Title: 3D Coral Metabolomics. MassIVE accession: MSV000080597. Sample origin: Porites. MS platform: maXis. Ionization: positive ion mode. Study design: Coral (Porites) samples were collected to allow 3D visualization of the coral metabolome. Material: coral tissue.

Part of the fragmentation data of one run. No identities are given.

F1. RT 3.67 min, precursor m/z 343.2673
105.017 (13), 116.957 (9), 118.076 (14), 132.943 (8), 139.096 (9), 149.128 (13), 163.066 (8), 167.150 (8), 188.825 (11), 189.125 (10)
205.942 (9), 209.158 (21), 209.181 (13), 226.186 (100), 227.189 (11), 228.188 (19), 245.015 (15), 254.097 (12)

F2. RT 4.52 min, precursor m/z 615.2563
107.076 (14), 123.066 (14), 139.063 (15), 142.928 (100), 162.090 (12), 175.158 (16), 304.189 (14), 394.166 (16), 477.305 (14), 490.134 (15)
495.307 (62), 496.311 (40), 497.308 (16), 513.307 (14), 531.215 (16), 597.246 (17), 613.213 (14), 615.259 (80)

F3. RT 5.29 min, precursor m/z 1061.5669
137.122 (17), 191.134 (23), 209.148 (17), 327.113 (21), 421.309 (26), 439.316 (25), 440.182 (16), 458.334 (21), 479.286 (17), 507.284 (19)
508.280 (25), 519.276 (81), 520.279 (42), 525.287 (100), 526.298 (28), 537.283 (53), 538.285 (34), 539.291 (23)

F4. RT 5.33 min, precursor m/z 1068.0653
191.136 (3), 209.145 (3), 231.168 (3), 395.281 (3), 421.309 (3), 439.316 (4), 453.195 (3), 457.330 (6), 501.263 (3), 519.278 (20)
520.270 (4), 521.273 (3), 525.285 (14), 526.290 (5), 527.288 (3), 537.287 (100), 538.289 (11), 539.288 (5)

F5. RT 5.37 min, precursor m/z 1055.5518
125.052 (15), 137.122 (12), 141.082 (12), 179.134 (12), 191.132 (12), 363.303 (14), 365.136 (13), 371.664 (14), 439.321 (34), 440.323 (21)
449.262 (12), 453.193 (13), 519.275 (100), 519.358 (13), 520.234 (13), 520.283 (45), 521.280 (24), 525.294 (15)

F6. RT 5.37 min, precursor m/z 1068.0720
173.129 (3), 179.144 (4), 209.146 (4), 231.167 (5), 439.192 (4), 439.317 (7), 449.211 (5), 457.328 (6), 458.332 (4), 481.224 (4)
501.266 (4), 519.271 (15), 520.281 (3), 525.283 (6), 537.286 (100), 538.288 (15), 538.335 (3), 539.283 (11)

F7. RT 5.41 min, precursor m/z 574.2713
175.139 (6), 209.146 (11), 215.137 (7), 229.153 (8), 355.222 (6), 369.235 (6), 393.316 (6), 403.297 (7), 421.306 (12), 422.305 (6)
439.322 (14), 461.301 (21), 462.295 (9), 479.313 (100), 480.316 (17), 497.322 (69), 498.327 (20), 559.266 (10)

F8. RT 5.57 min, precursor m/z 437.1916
102.053 (14), 105.061 (13), 111.035 (12), 120.082 (11), 121.080 (16), 173.085 (16), 206.090 (13), 218.098 (11), 241.144 (13), 272.155 (11)
303.118 (17), 308.911 (11), 318.701 (15), 379.179 (11), 380.116 (11), 387.179 (15), 422.259 (11), 437.192 (100)

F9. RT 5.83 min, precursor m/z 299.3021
45.050 (11), 45.977 (10), 81.053 (14), 121.098 (12), 125.090 (8), 128.049 (12), 129.059 (12), 132.078 (12), 158.121 (11), 171.109 (12)
175.079 (14), 207.167 (11), 210.915 (10), 266.992 (12), 280.256 (8), 282.274 (100), 282.332 (18), 283.281 (33)

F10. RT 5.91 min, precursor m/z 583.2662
133.051 (7), 142.929 (100), 144.917 (6), 166.798 (6), 231.050 (6), 280.986 (7), 302.862 (5), 316.989 (7), 319.877 (5), 337.108 (6)
373.172 (6), 481.157 (5), 483.078 (6), 542.300 (6), 565.257 (12), 565.306 (5), 566.403 (5), 583.267 (35)

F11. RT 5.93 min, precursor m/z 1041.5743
97.089 (7), 137.119 (7), 161.118 (5), 175.138 (7), 179.133 (8), 323.235 (5), 327.117 (11), 423.326 (7), 437.196 (10), 442.336 (5)
463.258 (6), 464.247 (4), 503.278 (19), 504.283 (16), 521.294 (100), 522.293 (30), 523.296 (20), 525.285 (6)

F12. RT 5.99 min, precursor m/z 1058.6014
109.019 (19), 161.117 (21), 193.149 (17), 213.156 (18), 243.161 (24), 269.186 (20), 271.146 (20), 341.157 (22), 423.257 (16), 433.204 (17)
441.338 (49), 447.200 (18), 463.314 (16), 504.288 (21), 505.309 (17), 521.289 (100), 522.295 (28), 568.060 (17)

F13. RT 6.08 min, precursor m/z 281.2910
92.858 (13), 97.067 (13), 97.084 (12), 111.079 (13), 121.028 (14), 133.069 (11), 134.057 (12), 138.055 (11), 153.125 (13), 167.149 (20)
173.109 (12), 192.084 (14), 195.177 (12), 215.081 (15), 226.013 (12), 238.890 (13), 276.188 (13), 281.291 (100)

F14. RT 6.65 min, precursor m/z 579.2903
46.931 (9), 70.020 (10), 98.970 (11), 176.045 (10), 195.032 (10), 215.895 (11), 251.177 (9), 270.806 (9), 294.104 (10), 301.138 (100)
302.142 (25), 306.168 (9), 316.147 (9), 397.257 (9), 408.409 (10), 419.252 (17), 420.268 (9), 545.141 (9)

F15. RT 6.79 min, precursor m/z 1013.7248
104.095 (27), 150.098 (15), 243.186 (13), 279.046 (14), 321.183 (14), 387.289 (14), 440.266 (12), 471.327 (13), 518.357 (100), 518.420 (13)
519.365 (30), 520.353 (12), 530.351 (13), 534.323 (17), 534.404 (14), 755.346 (13), 766.155 (15), 1013.725 (34)

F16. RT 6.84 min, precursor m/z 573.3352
98.972 (11), 104.095 (19), 105.091 (13), 109.023 (16), 123.104 (14), 140.026 (12), 155.009 (13), 158.028 (13), 163.053 (13), 184.064 (12)
261.036 (15), 333.044 (11), 371.157 (12), 395.810 (14), 459.286 (100), 475.259 (12), 513.228 (12), 518.353 (20)

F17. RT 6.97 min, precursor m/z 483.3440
104.093 (71), 108.992 (37), 111.107 (39), 121.096 (36), 145.032 (36), 150.060 (97), 168.071 (100), 169.076 (81), 177.092 (40), 184.069 (54)
299.296 (43), 338.094 (37), 371.158 (45), 395.307 (62), 396.355 (35), 436.678 (36), 444.514 (36), 483.351 (83)

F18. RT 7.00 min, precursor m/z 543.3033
123.070 (9), 123.104 (8), 150.996 (8), 169.061 (8), 219.139 (11), 231.141 (10), 247.193 (9), 277.177 (8), 297.089 (9), 299.079 (8)
371.148 (8), 372.164 (9), 426.006 (9), 485.344 (100), 486.348 (28), 487.349 (23), 503.332 (8), 540.377 (8)

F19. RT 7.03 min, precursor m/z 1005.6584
164.912 (6), 177.174 (6), 181.040 (6), 295.114 (6), 400.366 (6), 413.968 (6), 429.105 (6), 479.141 (7), 485.344 (100), 486.347 (28)
487.350 (10), 488.348 (6), 539.286 (8), 543.301 (22), 544.310 (7), 545.190 (6), 545.299 (9), 547.325 (6)

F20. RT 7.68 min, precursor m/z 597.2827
108.008 (9), 142.928 (100), 143.094 (7), 144.921 (14), 157.090 (7), 175.203 (8), 218.950 (8), 230.138 (6), 231.168 (8), 235.138 (7)
284.103 (7), 331.189 (8), 371.251 (7), 455.139 (7), 470.021 (9), 510.255 (8), 597.279 (16), 597.288 (11)

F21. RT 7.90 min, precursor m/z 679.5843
111.098 (7), 180.897 (7), 211.996 (10), 303.156 (7), 321.090 (7), 329.018 (8), 329.198 (7), 330.794 (8), 331.181 (8), 343.219 (9)
343.279 (10), 351.285 (100), 352.130 (9), 352.289 (30), 353.288 (21), 372.988 (7), 409.245 (7), 419.324 (7)

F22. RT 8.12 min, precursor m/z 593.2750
135.032 (6), 196.862 (6), 237.145 (7), 260.827 (6), 308.887 (7), 367.343 (8), 410.255 (7), 424.252 (8), 461.238 (9), 473.233 (6)
477.267 (6), 492.178 (6), 519.787 (8), 533.254 (40), 534.259 (19), 561.236 (6), 584.345 (7), 593.275 (100)

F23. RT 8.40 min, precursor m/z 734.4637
125.081 (33), 140.040 (36), 251.859 (32), 258.812 (27), 302.161 (27), 307.823 (27), 355.873 (28), 357.870 (43), 362.823 (48), 364.826 (44)
372.227 (29), 504.332 (42), 522.340 (26), 634.397 (47), 652.399 (49), 668.422 (26), 684.427 (100), 685.431 (53)

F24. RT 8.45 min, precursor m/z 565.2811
128.072 (14), 191.080 (12), 198.073 (13), 220.093 (11), 238.055 (12), 258.822 (14), 276.168 (11), 285.684 (11), 309.356 (13), 385.430 (11)
421.240 (14), 451.364 (12), 462.223 (14), 478.262 (12), 519.280 (11), 537.294 (12), 563.421 (13), 565.282 (100)

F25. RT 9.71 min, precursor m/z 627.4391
99.902 (13), 117.080 (17), 151.005 (15), 158.078 (19), 175.137 (17), 188.050 (15), 245.022 (15), 279.123 (15), 305.174 (14), 309.219 (16)
341.206 (100), 342.210 (65), 343.212 (24), 343.257 (16), 349.197 (15), 423.237 (15), 455.242 (16), 627.442 (43)

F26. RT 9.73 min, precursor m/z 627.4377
149.072 (9), 155.906 (18), 180.179 (10), 208.888 (15), 256.069 (9), 260.805 (10), 309.212 (12), 309.352 (9), 310.215 (18), 337.110 (12)
341.204 (100), 342.210 (49), 343.212 (29), 360.762 (9), 480.504 (9), 533.324 (11), 593.792 (9), 627.443 (25)

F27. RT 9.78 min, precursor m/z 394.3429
80.932 (6), 87.961 (6), 93.056 (5), 106.054 (5), 123.105 (6), 134.087 (55), 135.087 (5), 136.011 (6), 184.875 (6), 213.106 (5)
221.106 (7), 229.065 (7), 249.144 (5), 274.225 (6), 322.250 (13), 323.254 (15), 335.030 (6), 394.341 (100)

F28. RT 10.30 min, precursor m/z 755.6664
169.076 (16), 242.842 (16), 254.816 (25), 256.811 (35), 299.141 (18), 314.782 (17), 343.791 (16), 372.739 (18), 428.701 (31), 429.726 (20)
430.689 (50), 432.689 (100), 434.687 (24), 486.661 (25), 488.653 (77), 490.652 (62), 492.650 (32), 546.610 (21)

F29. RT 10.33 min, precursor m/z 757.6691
179.049 (24), 254.822 (25), 258.820 (29), 314.778 (34), 351.895 (24), 372.742 (24), 374.730 (24), 428.714 (24), 430.693 (52), 432.690 (87)
434.684 (43), 436.688 (30), 436.722 (26), 483.703 (25), 488.657 (100), 490.697 (23), 546.615 (31), 548.610 (31)

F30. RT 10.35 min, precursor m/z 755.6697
138.896 (25), 254.819 (17), 256.819 (36), 330.758 (23), 372.734 (32), 374.727 (19), 380.737 (20), 401.939 (15), 428.693 (24), 430.700 (43)
432.692 (33), 434.688 (52), 455.333 (16), 486.658 (53), 487.698 (23), 488.657 (100), 490.653 (77), 546.623 (27)

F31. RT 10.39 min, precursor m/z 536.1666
138.899 (16), 147.055 (19), 149.035 (20), 149.063 (18), 163.061 (16), 167.049 (23), 225.033 (19), 281.050 (35), 282.050 (30), 282.277 (45)
283.047 (23), 287.738 (18), 299.059 (100), 300.059 (31), 344.979 (39), 346.964 (22), 359.026 (22), 415.040 (33)

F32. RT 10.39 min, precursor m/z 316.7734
80.933 (52), 82.930 (43), 140.965 (47), 148.045 (43), 149.065 (58), 153.048 (52), 175.137 (51), 199.102 (59), 200.020 (46), 213.113 (38)
218.184 (44), 221.115 (57), 256.119 (100), 257.149 (41), 259.117 (37), 273.130 (58), 273.158 (37), 315.176 (47)

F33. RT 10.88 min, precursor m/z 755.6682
138.893 (18), 198.853 (20), 256.814 (71), 314.777 (24), 372.736 (33), 374.730 (30), 376.735 (24), 383.749 (24), 428.695 (21), 430.694 (82)
432.692 (89), 434.689 (76), 486.661 (28), 487.708 (26), 488.655 (100), 546.614 (35), 752.612 (19), 753.603 (27)

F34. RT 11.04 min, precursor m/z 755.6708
254.819 (30), 256.816 (31), 258.811 (20), 264.850 (19), 316.776 (21), 370.737 (27), 372.731 (19), 374.732 (23), 428.695 (23), 430.695 (82)
432.691 (100), 434.686 (52), 486.656 (37), 487.687 (36), 488.655 (89), 544.612 (29), 546.619 (18), 561.729 (17)

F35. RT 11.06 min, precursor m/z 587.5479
80.932 (14), 96.907 (14), 138.895 (13), 163.063 (12), 196.859 (21), 223.893 (15), 254.817 (15), 255.119 (12), 256.812 (13), 260.122 (14)
294.094 (14), 300.994 (15), 301.881 (14), 407.205 (12), 431.167 (14), 459.340 (13), 584.269 (14), 587.546 (100)

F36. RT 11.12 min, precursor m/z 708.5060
146.041 (12), 305.927 (11), 314.772 (11), 341.214 (12), 350.043 (15), 367.780 (11), 439.193 (18), 440.135 (12), 495.263 (59), 551.323 (78)
552.330 (40), 553.336 (17), 607.385 (100), 608.391 (43), 609.400 (15), 663.452 (82), 664.454 (18), 665.456 (25)

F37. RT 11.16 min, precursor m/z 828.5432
124.075 (17), 148.074 (10), 163.088 (18), 165.103 (11), 166.089 (100), 167.090 (22), 167.124 (14), 190.040 (9), 238.022 (9), 241.142 (9)
310.914 (9), 399.866 (9), 451.263 (9), 548.592 (9), 548.937 (10), 549.286 (9), 685.440 (11), 701.451 (11)

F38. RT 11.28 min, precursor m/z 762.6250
198.853 (29), 254.820 (52), 256.817 (38), 372.741 (34), 428.698 (36), 430.697 (65), 432.687 (29), 434.691 (70), 488.652 (31), 490.652 (44)
492.651 (58), 494.651 (45), 546.611 (40), 548.606 (100), 550.607 (60), 552.601 (29), 604.567 (31), 606.576 (31)

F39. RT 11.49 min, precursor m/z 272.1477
103.046 (14), 109.062 (14), 123.060 (11), 124.065 (14), 125.059 (24), 147.072 (16), 148.078 (100), 149.061 (23), 158.181 (14), 172.080 (26)
212.081 (19), 229.853 (13), 230.135 (38), 231.111 (12), 231.137 (31), 232.113 (12), 243.104 (12), 256.105 (12)

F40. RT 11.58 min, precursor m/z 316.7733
80.896 (71), 82.932 (75), 123.075 (78), 142.892 (95), 148.086 (82), 198.852 (100), 211.263 (74), 213.107 (88), 230.128 (79), 231.129 (70)
238.108 (69), 247.087 (74), 250.294 (69), 258.816 (96), 273.181 (74), 274.164 (75), 276.113 (84), 315.174 (84)

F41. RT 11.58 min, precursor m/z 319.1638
111.038 (14), 158.074 (7), 174.105 (10), 204.072 (13), 213.106 (12), 215.105 (14), 232.203 (10), 236.101 (10), 237.106 (31), 238.100 (10)
249.135 (13), 261.100 (14), 277.124 (16), 278.136 (16), 302.140 (12), 317.110 (9), 317.188 (12), 319.161 (100)

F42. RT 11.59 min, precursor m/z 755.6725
254.815 (12), 256.818 (17), 258.816 (18), 372.736 (22), 374.730 (15), 376.720 (15), 427.728 (17), 428.699 (20), 430.694 (24), 432.693 (35)
434.687 (42), 485.700 (18), 486.662 (28), 488.655 (100), 492.653 (24), 542.677 (13), 546.611 (25), 548.595 (14)

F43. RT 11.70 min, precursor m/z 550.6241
123.106 (9), 132.087 (8), 138.894 (9), 140.895 (9), 190.015 (7), 190.116 (7), 227.078 (8), 240.271 (9), 254.049 (7), 255.109 (8)
256.813 (8), 258.975 (8), 260.041 (8), 282.312 (10), 461.338 (10), 464.533 (7), 547.348 (16), 550.627 (100)

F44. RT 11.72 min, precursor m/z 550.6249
82.930 (13), 89.047 (7), 138.894 (17), 147.005 (12), 176.056 (7), 187.086 (7), 196.861 (7), 201.143 (6), 254.975 (6), 255.071 (5)
273.022 (7), 275.323 (7), 298.342 (9), 339.049 (6), 350.264 (7), 515.336 (6), 548.828 (6), 550.626 (100)

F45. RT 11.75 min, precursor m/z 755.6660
196.861 (24), 198.853 (18), 254.818 (22), 372.734 (37), 374.744 (19), 396.782 (14), 428.701 (16), 430.697 (49), 432.687 (53), 434.688 (27)
436.694 (15), 483.699 (19), 486.658 (31), 488.653 (100), 490.652 (52), 544.632 (26), 546.610 (20), 752.154 (14)

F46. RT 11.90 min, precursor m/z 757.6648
184.880 (33), 196.858 (69), 256.816 (43), 372.733 (50), 376.730 (38), 428.702 (33), 429.794 (31), 430.695 (43), 432.694 (91), 434.687 (53)
486.662 (50), 488.661 (95), 494.651 (38), 544.623 (36), 546.611 (100), 548.611 (34), 614.959 (31), 747.591 (30)

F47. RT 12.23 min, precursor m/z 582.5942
80.934 (14), 124.037 (12), 167.995 (12), 196.864 (31), 198.855 (13), 232.094 (14), 233.824 (13), 281.296 (19), 282.276 (100), 283.282 (27)
287.155 (13), 293.142 (14), 299.303 (38), 302.016 (13), 469.002 (13), 537.531 (31), 538.539 (19), 538.571 (19)

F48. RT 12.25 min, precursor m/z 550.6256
158.955 (5), 196.860 (11), 198.863 (10), 200.859 (5), 208.877 (5), 218.918 (7), 254.269 (6), 254.811 (7), 270.284 (6), 282.306 (8)
294.068 (5), 302.794 (6), 327.147 (5), 372.936 (5), 477.321 (5), 547.490 (5), 548.362 (7), 550.627 (100)

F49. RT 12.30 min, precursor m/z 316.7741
80.934 (100), 82.932 (68), 124.078 (43), 126.846 (45), 140.896 (52), 150.052 (54), 190.089 (55), 200.856 (48), 211.034 (53), 213.109 (50)
217.098 (39), 231.119 (58), 236.102 (42), 256.817 (52), 257.008 (48), 272.140 (48), 300.173 (46), 302.131 (39)

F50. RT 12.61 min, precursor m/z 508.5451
90.960 (8), 103.084 (10), 140.898 (8), 177.068 (8), 198.857 (7), 207.136 (8), 233.100 (7), 239.056 (8), 254.246 (8), 254.819 (9)
256.205 (7), 256.260 (23), 272.149 (8), 284.290 (10), 285.287 (10), 327.343 (7), 331.145 (8), 508.544 (100)

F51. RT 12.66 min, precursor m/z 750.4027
158.956 (10), 196.857 (18), 254.815 (12), 256.817 (10), 372.734 (18), 374.730 (21), 397.769 (10), 428.696 (25), 429.723 (17), 430.692 (29)
432.691 (23), 434.690 (17), 485.685 (12), 486.657 (16), 488.662 (19), 709.379 (100), 710.383 (52), 711.380 (55)

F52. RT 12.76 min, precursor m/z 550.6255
103.995 (20), 138.900 (13), 140.892 (13), 147.007 (12), 151.038 (13), 171.011 (14), 176.067 (12), 196.856 (29), 200.849 (13), 236.094 (15)
254.274 (13), 256.816 (17), 261.005 (13), 300.347 (14), 307.141 (12), 330.966 (12), 401.124 (14), 550.627 (100)
